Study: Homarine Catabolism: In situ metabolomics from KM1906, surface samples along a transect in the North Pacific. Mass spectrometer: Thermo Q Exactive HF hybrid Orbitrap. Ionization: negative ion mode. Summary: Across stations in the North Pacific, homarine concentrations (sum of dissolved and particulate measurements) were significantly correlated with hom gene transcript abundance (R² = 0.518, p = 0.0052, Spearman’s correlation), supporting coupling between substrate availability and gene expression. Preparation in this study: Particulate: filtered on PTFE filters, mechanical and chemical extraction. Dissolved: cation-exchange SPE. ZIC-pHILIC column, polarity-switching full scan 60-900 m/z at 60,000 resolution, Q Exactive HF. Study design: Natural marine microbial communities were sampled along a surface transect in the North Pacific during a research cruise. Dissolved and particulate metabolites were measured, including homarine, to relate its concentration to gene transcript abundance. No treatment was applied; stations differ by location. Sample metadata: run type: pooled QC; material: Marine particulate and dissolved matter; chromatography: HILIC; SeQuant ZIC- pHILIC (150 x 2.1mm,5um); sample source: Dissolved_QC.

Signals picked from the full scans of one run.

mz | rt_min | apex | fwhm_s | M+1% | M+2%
185.083 | 20.78 | 8.0e4 | 39 | - | -
71.013 | 20.78 | 7.2e4 | 86 | - | -
100.003 | 20.78 | 6.1e4 | 6 | - | -
112.039 | 20.80 | 7.6e4 | 12 | - | -
199.170 | 20.80 | 6.5e4 | 6 | - | -
212.132 | 20.81 | 1.2e5 | 40 | - | -
72.992 | 20.81 | 8.7e4 | 34 | - | -
288.887 | 20.81 | 6.5e4 | 8 | - | -
177.041 | 20.81 | 6.1e4 | 19 | - | -
203.057 | 20.81 | 5.5e4 | 8 | - | -
174.962 | 20.81 | 5.3e4 | 7 | - | -
420.856 | 20.81 | 4.6e4 | 7 | - | -
196.936 | 20.83 | 7.7e4 | 39 | - | -
220.936 | 20.83 | 7.1e4 | 25 | - | -
227.301 | 20.84 | 9.9e4 | 12 | - | -
256.237 | 20.84 | 6.4e4 | 18 | - | -
142.040 | 20.84 | 5.3e4 | 12 | - | -
272.884 | 20.86 | 6.0e4 | 22 | - | -
214.082 | 20.91 | 3.2e5 | 8 | - | -
250.948 | 20.91 | 5.9e4 | 19 | - | -
140.965 | 20.91 | 5.7e4 | 73 | - | -
93.019 | 20.91 | 5.5e4 | 23 | - | -
168.077 | 20.91 | 3.6e4 | 9 | - | -
283.630 | 20.92 | 6.1e4 | 38 | - | -
115.014 | 20.92 | 5.3e4 | 8 | - | -
264.909 | 20.92 | 4.9e4 | 8 | - | -
276.932 | 20.94 | 6.3e4 | 8 | - | -
235.122 | 20.94 | 5.7e4 | 22 | - | -
61.010 | 20.94 | 4.6e4 | 8 | - | -
234.922 | 20.95 | 6.0e4 | 16 | - | -
74.024 | 20.97 | 2.1e5 | 113 | - | -
76.003 | 20.97 | 8.8e4 | 40 | - | -
150.938 | 20.97 | 5.8e4 | 18 | - | -
96.959 | 20.98 | 1.5e5 | 60 | - | -
212.240 | 20.98 | 8.3e4 | 9 | - | -
216.922 | 20.98 | 6.8e4 | 20 | - | -
300.905 | 21.00 | 1.0e5 | 94 | - | -
74.993 | 21.00 | 6.7e4 | 14 | - | -
183.067 | 21.00 | 5.0e4 | 8 | - | -
63.961 | 21.00 | 3.9e4 | 6 | - | -
